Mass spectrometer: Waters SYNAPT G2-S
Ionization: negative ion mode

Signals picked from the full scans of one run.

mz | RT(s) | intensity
295.174 | 768 | 2.7e2
921.705 | 768 | 2.7e2
337.032 | 768 | 2.4e2
102.932 | 768 | 2.3e2
300.809 | 768 | 2.2e2
232.925 | 768 | 2.2e2
353.214 | 768 | 1.8e2
281.247 | 768 | 1.8e2
312.904 | 768 | 1.6e2
365.236 | 768 | 1.4e2
137.024 | 769 | 4.6e2
143.922 | 769 | 4.2e2
138.020 | 769 | 3.8e2
381.230 | 769 | 3.2e2
195.064 | 769 | 3.0e2
239.065 | 769 | 2.9e2
275.886 | 769 | 2.1e2
439.378 | 769 | 1.5e2
196.025 | 770 | 8.0e2
128.928 | 770 | 3.0e2
308.198 | 770 | 2.8e2
101.924 | 770 | 2.6e2
197.990 | 770 | 1.8e2
197.024 | 770 | 1.4e2
111.082 | 770 | 1.4e2
101.934 | 771 | 6.9e2
359.153 | 771 | 5.5e2
181.002 | 771 | 4.0e2
134.007 | 771 | 1.8e2
263.877 | 771 | 1.6e2
233.154 | 771 | 1.6e2
176.895 | 772 | 8.2e2
166.062 | 772 | 5.8e2
208.073 | 772 | 5.3e2
342.872 | 772 | 4.3e2
874.701 | 772 | 3.4e2
267.155 | 772 | 1.7e2
119.947 | 772 | 1.7e2
137.892 | 772 | 1.6e2
355.157 | 772 | 1.4e2
136.863 | 772 | 1.3e2
355.284 | 774 | 4.2e2
909.677 | 774 | 3.2e2
177.894 | 774 | 2.5e2
146.966 | 774 | 2.3e2
281.159 | 774 | 2.3e2
288.991 | 774 | 2.1e2
585.325 | 774 | 2.0e2
306.918 | 774 | 1.8e2
351.254 | 774 | 1.7e2
112.986 | 775 | 5.4e2
128.036 | 775 | 3.4e2
316.947 | 775 | 2.9e2
174.864 | 775 | 1.5e2
383.315 | 776 | 6.1e2
381.231 | 776 | 2.2e2
238.931 | 776 | 2.0e2
295.186 | 776 | 2.0e2
145.050 | 776 | 1.7e2
263.051 | 776 | 1.6e2
181.048 | 776 | 1.5e2
206.898 | 777 | 4.6e2
312.835 | 777 | 1.8e2
306.822 | 778 | 4.1e2
223.028 | 778 | 3.0e2
210.081 | 778 | 1.6e2
114.949 | 779 | 1.8e2
144.045 | 779 | 1.6e2
379.753 | 780 | 2.3e2
919.710 | 781 | 2.8e2
384.933 | 781 | 1.4e2
351.042 | 781 | 1.4e2
274.885 | 782 | 7.7e2
248.960 | 782 | 4.6e2
198.863 | 782 | 3.2e2
453.392 | 782 | 3.1e2
323.813 | 782 | 1.9e2
223.030 | 783 | 2.4e2
195.067 | 783 | 2.3e2
299.257 | 783 | 1.6e2
383.315 | 784 | 2.7e2
321.213 | 784 | 2.4e2
143.928 | 784 | 1.8e2
172.958 | 786 | 2.1e2
339.327 | 787 | 3.9e2
369.299 | 787 | 3.2e2
308.198 | 787 | 2.4e2
383.351 | 787 | 2.1e2
292.985 | 788 | 2.1e2
239.067 | 788 | 1.9e2
137.025 | 789 | 4.8e2
195.063 | 789 | 3.3e2
337.027 | 789 | 2.2e2
84.939 | 790 | 3.4e2
167.033 | 790 | 2.5e2
188.101 | 790 | 2.2e2
125.929 | 790 | 2.0e2
97.933 | 791 | 5.4e2
355.157 | 791 | 1.4e2
134.866 | 792 | 3.7e2
280.165 | 792 | 2.7e2
874.707 | 792 | 2.3e2
400.733 | 792 | 1.7e2
431.191 | 792 | 1.6e2
196.904 | 793 | 3.7e2
93.035 | 793 | 2.7e2
410.858 | 793 | 2.3e2
309.004 | 793 | 1.8e2
291.874 | 793 | 1.5e2
919.702 | 794 | 3.5e2
873.691 | 794 | 2.7e2
297.153 | 794 | 1.5e2
186.114 | 795 | 2.4e2
174.002 | 795 | 2.3e2
422.224 | 795 | 1.4e2
121.029 | 796 | 1.9e2
89.025 | 798 | 2.2e2
129.976 | 798 | 2.0e2
157.012 | 799 | 3.4e2
297.244 | 799 | 2.3e2
921.713 | 799 | 2.0e2
367.357 | 800 | 4.8e2
125.097 | 800 | 2.7e2
272.883 | 801 | 5.0e2
106.005 | 801 | 3.3e2
277.066 | 801 | 2.2e2
201.112 | 801 | 1.3e2
185.012 | 803 | 7.2e2
395.244 | 803 | 5.7e2
98.941 | 803 | 3.8e2
439.274 | 804 | 4.8e2
449.091 | 804 | 4.3e2
335.225 | 804 | 3.5e2
365.236 | 804 | 2.6e2
220.848 | 805 | 6.9e2
518.670 | 806 | 6.0e2
176.859 | 806 | 5.7e2
212.818 | 806 | 4.7e2
175.863 | 806 | 2.5e2
418.744 | 807 | 7.5e2
400.734 | 807 | 7.3e2
416.736 | 807 | 5.3e2
286.800 | 807 | 5.1e2
174.887 | 807 | 4.7e2
284.841 | 807 | 2.8e2
278.828 | 807 | 2.0e2
284.801 | 808 | 7.2e2
358.768 | 808 | 5.4e2
258.084 | 808 | 5.0e2
159.893 | 808 | 3.2e2
414.803 | 808 | 2.7e2
184.877 | 810 | 4.4e2
426.754 | 810 | 4.4e2
366.800 | 810 | 3.2e2
246.887 | 810 | 2.8e2
161.908 | 810 | 2.2e2
360.768 | 810 | 1.8e2
484.719 | 810 | 1.3e2
436.784 | 811 | 8.1e2
232.831 | 811 | 6.0e2
250.841 | 811 | 5.7e2
294.793 | 811 | 3.8e2
462.776 | 811 | 3.2e2
412.798 | 811 | 2.4e2
402.829 | 811 | 2.3e2
452.785 | 811 | 1.9e2
340.796 | 811 | 1.8e2
490.803 | 811 | 1.6e2
279.614 | 812 | 5.8e2
346.814 | 812 | 5.4e2
344.812 | 812 | 4.8e2
184.916 | 812 | 4.2e2
572.759 | 812 | 3.5e2
640.744 | 812 | 3.0e2
196.869 | 813 | 5.9e2
207.898 | 813 | 5.6e2
400.830 | 813 | 5.5e2
266.852 | 813 | 5.5e2
504.771 | 813 | 5.1e2
362.817 | 813 | 4.9e2
600.226 | 813 | 4.9e2
536.804 | 813 | 4.4e2
172.864 | 813 | 4.2e2
672.779 | 813 | 2.9e2
708.727 | 813 | 2.3e2
430.805 | 814 | 4.5e2
352.828 | 814 | 4.1e2
334.842 | 814 | 3.7e2
407.278 | 814 | 3.5e2
340.877 | 814 | 3.2e2
358.843 | 814 | 2.8e2
186.875 | 814 | 2.6e2
150.916 | 815 | 7.1e2
336.855 | 815 | 7.1e2
240.910 | 815 | 6.3e2
164.928 | 815 | 4.2e2
102.949 | 815 | 4.1e2
540.811 | 815 | 3.3e2
520.775 | 815 | 2.9e2
178.948 | 815 | 2.3e2
